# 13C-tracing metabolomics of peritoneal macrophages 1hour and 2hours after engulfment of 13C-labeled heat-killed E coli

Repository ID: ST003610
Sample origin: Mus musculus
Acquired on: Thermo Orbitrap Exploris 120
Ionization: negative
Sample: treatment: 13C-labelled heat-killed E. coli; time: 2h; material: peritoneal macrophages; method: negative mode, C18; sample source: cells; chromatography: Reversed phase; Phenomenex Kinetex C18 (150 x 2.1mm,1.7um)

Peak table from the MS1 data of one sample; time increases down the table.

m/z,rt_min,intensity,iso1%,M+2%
432.948,0.62,1.5e5,-,-
282.976,0.62,1.4e5,-,-
268.960,0.62,1.4e5,-,-
662.964,0.62,1.4e5,-,-
483.101,0.62,1.3e5,-,-
154.062,0.62,1.3e5,-,-
446.982,0.62,1.3e5,-,-
656.997,0.62,1.2e5,-,-
184.960,0.62,1.1e5,-,-
212.065,0.62,1.1e5,-,-
336.930,0.62,1.0e5,-,-
156.028,0.62,9.9e4,-,-
202.016,0.62,9.9e4,-,-
505.992,0.62,9.6e4,-,-
686.924,0.62,9.2e4,-,-
336.948,0.62,9.2e4,-,-
587.994,0.62,8.2e4,-,-
254.944,0.62,7.5e4,-,-
200.955,0.62,7.5e4,-,-
616.026,0.62,7.2e4,-,-
577.009,0.62,6.5e4,-,-
99.007,0.63,5.3e5,-,-
590.989,0.63,5.3e5,-,-
430.969,0.63,4.2e5,-,-
672.992,0.63,3.9e5,-,-
715.039,0.63,3.4e5,-,-
649.010,0.63,3.4e5,-,-
702.981,0.63,3.1e5,-,-
444.985,0.63,3.0e5,-,-
427.019,0.63,2.9e5,-,-
412.967,0.63,2.8e5,-,-
171.028,0.63,2.8e5,-,-
495.006,0.63,2.5e5,-,-
114.056,0.63,2.5e5,-,-
769.010,0.63,2.3e5,-,-
594.976,0.63,2.2e5,-,-
560.978,0.63,2.1e5,-,-
478.975,0.63,2.0e5,-,-
526.988,0.63,2.0e5,-,-
546.962,0.63,2.0e5,-,-
576.973,0.63,1.9e5,-,-
498.957,0.63,1.8e5,-,-
783.026,0.63,1.8e5,-,-
580.960,0.63,1.8e5,-,-
731.013,0.63,1.7e5,-,-
410.987,0.63,1.7e5,-,-
534.023,0.63,1.7e5,-,-
658.976,0.63,1.6e5,-,-
520.007,0.63,1.5e5,-,-
676.978,0.63,1.4e5,-,-
710.968,0.63,1.3e5,-,-
378.956,0.63,1.3e5,-,-
185.043,0.63,1.2e5,-,-
608.991,0.63,1.2e5,-,-
460.959,0.63,1.1e5,-,-
724.984,0.63,1.1e5,-,-
754.995,0.63,1.1e5,-,-
792.971,0.63,1.0e5,-,-
500.953,0.63,8.8e4,-,-
514.969,0.63,7.6e4,-,-
139.985,0.63,6.8e4,-,-
208.006,0.63,5.3e4,-,-
634.994,0.63,5.5e5,-,-
345.016,0.63,4.8e5,11,-
263.013,0.63,3.6e5,-,-
524.959,0.63,3.3e5,-,-
292.966,0.63,3.1e5,-,-
716.997,0.63,2.9e5,-,-
442.956,0.63,2.9e5,-,-
330.964,0.63,2.8e5,-,-
606.963,0.63,2.8e5,-,-
360.953,0.63,2.7e5,-,-
688.966,0.63,2.6e5,-,-
452.020,0.63,2.3e5,-,-
494.970,0.63,2.2e5,-,-
628.965,0.63,2.2e5,-,-
196.059,0.63,2.2e5,-,-
568.965,0.63,2.0e5,-,-
642.981,0.63,2.0e5,-,-
509.022,0.63,1.9e5,-,-
428.977,0.63,1.7e5,-,-
658.955,0.63,1.6e5,-,-
446.943,0.63,1.5e5,-,-
500.977,0.63,1.4e5,-,-
636.952,0.63,1.4e5,-,-
726.942,0.63,1.4e5,-,-
158.989,0.63,1.4e5,-,-
554.949,0.63,1.4e5,-,-
486.962,0.63,1.4e5,-,-
472.946,0.63,1.4e5,-,-
650.967,0.63,1.4e5,-,-
644.939,0.63,1.3e5,-,-
784.984,0.63,1.3e5,-,-
576.952,0.63,1.3e5,-,-
528.946,0.63,1.3e5,-,-
418.974,0.63,1.3e5,-,-
241.092,0.63,1.3e5,-,-
492.991,0.63,1.3e5,-,-
364.940,0.63,1.2e5,-,-
510.944,0.63,1.2e5,-,-
278.950,0.63,1.1e5,-,-
674.950,0.63,1.1e5,-,-
224.978,0.63,1.1e5,-,-
648.947,0.63,1.0e5,-,-
514.931,0.63,1.0e5,-,-
508.965,0.63,9.9e4,-,-
528.967,0.63,9.8e4,-,-
227.101,0.63,9.8e4,-,-
428.941,0.63,9.0e4,-,-
530.926,0.63,8.7e4,-,-
592.947,0.63,8.6e4,-,-
432.927,0.63,8.5e4,-,-
740.958,0.63,8.4e4,-,-
380.953,0.63,8.1e4,-,-
496.965,0.63,8.0e4,-,-
480.954,0.63,7.8e4,-,-
186.939,0.63,7.7e4,-,-
712.926,0.63,7.7e4,-,-
500.936,0.63,7.5e4,-,-
284.916,0.63,7.4e4,-,-
96.020,0.63,6.7e4,-,-
562.957,0.63,6.6e4,-,-
644.961,0.63,6.2e4,-,-
371.975,0.63,6.1e4,-,-
385.991,0.63,5.9e4,-,-
439.962,0.63,5.5e4,-,-
238.932,0.63,5.1e4,-,-
173.104,0.64,2.3e5,-,-
238.994,0.64,2.0e5,-,-
480.991,0.64,1.7e5,-,-
404.958,0.64,1.6e5,-,-
562.936,0.64,1.3e5,-,-
494.949,0.64,1.1e5,-,-
366.919,0.64,8.1e4,-,-
145.098,0.64,8.0e4,-,-
213.086,0.64,7.4e4,-,-
596.934,0.64,7.3e4,-,-
418.933,0.64,7.1e4,-,-
360.990,0.64,1.4e5,-,-
336.971,0.64,6.0e4,-,-
139.038,0.64,5.3e4,-,-
222.098,0.65,2.2e5,-,-
298.932,0.65,8.6e4,-,-
366.994,0.65,8.1e4,-,-
144.973,0.65,5.6e4,-,-
116.072,0.65,5.1e5,-,-
184.059,0.65,3.0e5,-,-
380.935,0.65,5.3e4,-,-
151.026,0.65,3.9e5,-,-
198.075,0.65,3.6e5,-,-
173.009,0.65,3.3e5,-,-
99.009,0.65,3.2e5,-,-
203.092,0.65,2.8e5,-,-
135.031,0.65,2.7e5,-,-
129.019,0.65,2.2e5,-,-
217.119,0.65,2.1e5,-,-
148.044,0.65,2.0e5,-,-
137.036,0.65,1.8e5,-,-
216.031,0.65,1.8e5,-,-
219.015,0.65,1.7e5,-,-
199.007,0.65,1.6e5,-,-
111.009,0.65,1.4e5,-,-
85.029,0.65,1.3e5,-,-
185.082,0.65,1.1e5,-,-
187.109,0.65,1.1e5,-,-
262.070,0.65,1.1e5,-,-
142.999,0.65,1.0e5,-,-
215.092,0.65,9.9e4,-,-
111.020,0.65,8.3e4,-,-
87.045,0.65,7.6e4,-,-
191.020,0.65,7.4e4,-,-
205.035,0.65,7.1e4,-,-
127.040,0.65,5.2e4,-,-
134.047,0.66,5.2e5,-,-
130.087,0.66,4.6e5,-,-
316.979,0.66,6.5e4,-,-
212.090,0.66,1.9e5,-,-
158.939,0.66,1.1e5,-,-
131.944,0.66,9.5e4,-,-
101.934,0.66,9.1e4,-,-
121.030,0.67,1.1e5,-,-
312.095,0.67,7.5e4,-,-
116.921,0.67,5.6e4,-,-
413.003,0.67,3.4e5,11,-
346.974,0.67,1.9e5,-,-
532.947,0.67,1.4e5,-,-
414.962,0.67,1.3e5,-,-
614.950,0.67,1.3e5,-,-
161.022,0.67,1.2e5,-,-
630.924,0.67,9.4e4,-,-
331.000,0.68,5.1e5,11,-
181.009,0.68,5.0e5,-,-
384.972,0.68,1.5e5,-,-
328.984,0.68,1.1e5,-,-
261.979,0.68,7.4e4,-,-
602.929,0.68,5.6e4,-,-
316.984,0.68,4.0e5,-,-
396.972,0.68,2.4e5,-,-
464.959,0.68,1.5e5,-,-
248.960,0.68,1.5e5,-,-
466.975,0.68,9.7e4,-,-
586.955,0.68,7.7e4,-,-
534.905,0.68,7.6e4,-,-
482.949,0.68,6.0e4,-,-
398.988,0.69,2.4e5,-,-
128.960,0.69,1.7e5,-,-
332.958,0.69,1.1e5,-,-
518.931,0.69,9.3e4,-,-
398.930,0.69,9.3e4,-,-
400.946,0.69,8.9e4,-,-
466.918,0.69,8.0e4,-,-
114.990,0.69,6.5e4,-,-
562.993,0.69,6.3e4,-,-
504.916,0.69,5.5e4,-,-
181.072,0.69,3.9e5,-,-
115.921,0.69,3.9e5,-,-
248.997,0.69,3.8e5,-,-
382.956,0.69,1.9e5,-,-
152.978,0.69,1.6e5,-,-
480.933,0.69,1.2e5,-,-
548.921,0.69,1.0e5,-,-
600.934,0.69,7.3e4,-,-
370.956,0.69,5.8e4,-,-
166.994,0.70,4.4e5,-,-
234.981,0.70,2.0e5,-,-
302.969,0.70,1.7e5,-,-
368.940,0.70,1.4e5,-,-
284.991,0.70,9.3e4,-,-
264.971,0.70,6.4e4,-,-
504.952,0.70,5.5e4,-,-
84.991,0.70,5.2e5,-,-
314.969,0.70,1.6e5,-,-
142.999,0.70,8.3e4,-,-
317.977,0.70,6.6e4,-,-
129.976,0.70,5.7e4,-,-
80.917,0.70,3.9e5,-,-
246.981,0.70,1.8e5,-,-
450.944,0.70,1.1e5,-,-
299.006,0.70,1.0e5,-,-
248.939,0.70,9.3e4,-,-
330.943,0.70,7.2e4,-,-
436.928,0.70,6.4e4,-,-
316.927,0.70,6.0e4,-,-
220.966,0.71,7.5e4,-,-
262.955,0.71,6.5e4,-,-
300.953,0.71,1.8e5,-,-
340.945,0.71,5.8e4,-,-
422.949,0.71,5.1e4,-,-
232.966,0.72,2.4e5,-,-
234.924,0.72,6.5e4,-,-
218.950,0.72,2.0e5,-,-
204.971,0.72,8.4e4,-,-
258.942,0.72,5.4e4,-,-
100.934,0.73,4.5e5,-,-
103.040,0.73,2.9e5,-,-
97.041,0.73,6.8e4,-,-
286.937,0.73,5.7e4,-,-
114.934,0.73,6.7e4,-,-
160.936,0.74,4.4e5,-,-
117.929,0.74,2.1e5,-,-
159.939,0.74,1.3e5,-,-
94.981,0.74,9.4e4,-,-
190.955,0.74,8.2e4,-,-
272.958,0.74,6.6e4,-,-
132.923,0.74,9.3e4,-,-
226.996,0.74,7.0e4,-,-
238.913,0.74,5.2e4,-,-
290.945,0.74,5.2e4,-,-
101.024,0.75,1.6e5,6,-
195.906,0.75,1.3e5,12,-
217.003,0.76,5.2e5,-,-
201.026,0.76,1.6e5,-,-
136.892,0.76,1.3e5,-,-
202.987,0.76,4.1e5,-,-
187.010,0.76,1.5e5,-,-
172.994,0.77,5.4e4,-,-
80.917,0.77,3.7e5,-,-
162.893,0.77,1.7e5,-,-
174.992,0.77,8.5e4,-,-
112.986,0.78,4.3e5,-,-
89.024,0.78,1.4e5,-,-
118.927,0.78,5.8e4,-,-
103.040,0.80,2.6e5,-,-
120.032,0.80,2.6e5,-,-
160.977,0.80,6.6e4,-,-
89.024,0.81,1.4e5,-,-
217.003,0.81,4.3e5,-,-
78.919,0.81,3.4e5,-,-
162.893,0.82,2.0e5,-,-
235.974,0.82,3.9e5,-,-
115.040,0.82,8.3e4,-,-
217.003,0.83,4.6e5,-,-
201.026,0.83,1.3e5,-,-
78.919,0.83,3.5e5,-,-
80.917,0.83,3.6e5,-,-
162.893,0.83,2.0e5,-,-
130.087,0.84,1.6e5,-,-
235.974,0.84,3.8e5,-,-
160.893,0.84,1.3e5,-,-
80.917,0.85,3.7e5,-,-
103.040,0.85,2.5e5,-,-
115.040,0.85,9.1e4,-,-
96.970,0.87,3.5e5,-,-
117.929,0.87,2.2e5,-,-
194.906,0.88,4.0e5,-,-
80.917,0.88,3.6e5,-,-
120.032,0.88,2.7e5,-,-
89.024,0.88,1.3e5,-,-
159.894,0.88,1.1e5,-,-
116.972,0.88,1.1e5,-,-
217.003,0.89,3.9e5,-,-
120.032,0.89,2.7e5,-,-
83.025,0.89,2.6e5,-,-
160.893,0.89,1.3e5,-,-
135.895,0.89,7.7e4,-,-
102.957,0.89,6.7e4,-,-
89.024,0.90,1.2e5,-,-
159.894,0.91,1.3e5,-,-
96.970,0.92,2.8e5,-,-
160.893,0.92,1.3e5,-,-
89.024,0.92,1.1e5,-,-
94.981,0.92,7.0e4,-,-
159.894,0.93,1.2e5,-,-
78.919,0.95,3.5e5,-,-
162.893,0.95,2.0e5,-,-
126.965,0.95,4.3e5,-,-
112.986,0.95,3.6e5,-,-
194.906,0.95,3.5e5,-,-
89.024,0.96,1.2e5,-,-
201.026,0.96,1.3e5,-,-
118.927,0.96,6.6e4,-,-
162.893,0.97,1.8e5,-,-
120.032,0.97,2.8e5,-,-
102.957,0.97,6.1e4,-,-
217.003,0.98,3.7e5,-,-
235.974,0.98,4.3e5,-,-
126.965,0.98,4.3e5,-,-
80.917,0.98,3.5e5,-,-
117.929,0.98,2.3e5,-,-
162.893,0.98,1.8e5,-,-
143.916,0.98,1.5e5,-,-
114.934,0.98,1.1e5,-,-
78.919,0.99,3.6e5,-,-
89.024,0.99,1.1e5,-,-
217.003,0.99,3.6e5,-,-
103.040,0.99,2.9e5,-,-
96.970,1.00,2.5e5,-,-
177.968,1.00,2.0e5,-,-
162.893,1.00,2.0e5,-,-
201.026,1.00,1.4e5,-,-
120.032,1.01,2.7e5,-,-
160.893,1.01,1.3e5,-,-
234.976,1.01,5.4e5,-,-
120.032,1.02,2.5e5,-,-
78.919,1.03,3.6e5,-,-
80.917,1.03,3.4e5,-,-
112.986,1.03,3.3e5,-,-
89.024,1.03,1.1e5,-,-
121.030,1.03,5.7e4,-,-
160.893,1.03,1.2e5,-,-
103.040,1.04,2.6e5,-,-
162.893,1.04,1.9e5,-,-
127.001,1.05,4.1e5,-,-
159.894,1.05,1.2e5,-,-
121.030,1.05,6.5e4,-,-
109.041,1.05,5.7e4,-,-
112.986,1.05,3.4e5,-,-
127.001,1.06,4.1e5,-,-
80.917,1.06,3.8e5,-,-
143.916,1.06,1.6e5,-,-
68.014,1.06,1.3e5,-,-
89.024,1.06,1.2e5,-,-
159.894,1.06,1.2e5,-,-
129.056,1.06,7.1e4,-,-
83.025,1.07,2.7e5,-,-
112.986,1.07,3.2e5,-,-
235.974,1.09,4.4e5,-,-
217.003,1.10,3.5e5,-,-
96.970,1.10,2.0e5,-,-
159.894,1.10,1.2e5,-,-
78.919,1.10,3.7e5,-,-
116.972,1.11,1.1e5,-,-
120.032,1.11,2.7e5,-,-
164.072,1.12,2.0e5,-,-
103.040,1.13,2.5e5,-,-
162.893,1.13,2.0e5,-,-
160.893,1.13,1.3e5,-,-
116.972,1.13,1.0e5,-,-
117.929,1.14,2.2e5,-,-
78.919,1.14,3.4e5,-,-
114.934,1.14,1.0e5,-,-
176.970,1.14,5.6e4,-,-
121.030,1.15,6.1e4,-,-
103.040,1.15,2.4e5,-,-
116.972,1.15,1.0e5,-,-
127.001,1.16,4.1e5,-,-
78.919,1.16,3.5e5,-,-
102.957,1.16,7.0e4,-,-
143.916,1.16,1.7e5,-,-
159.894,1.16,1.2e5,-,-
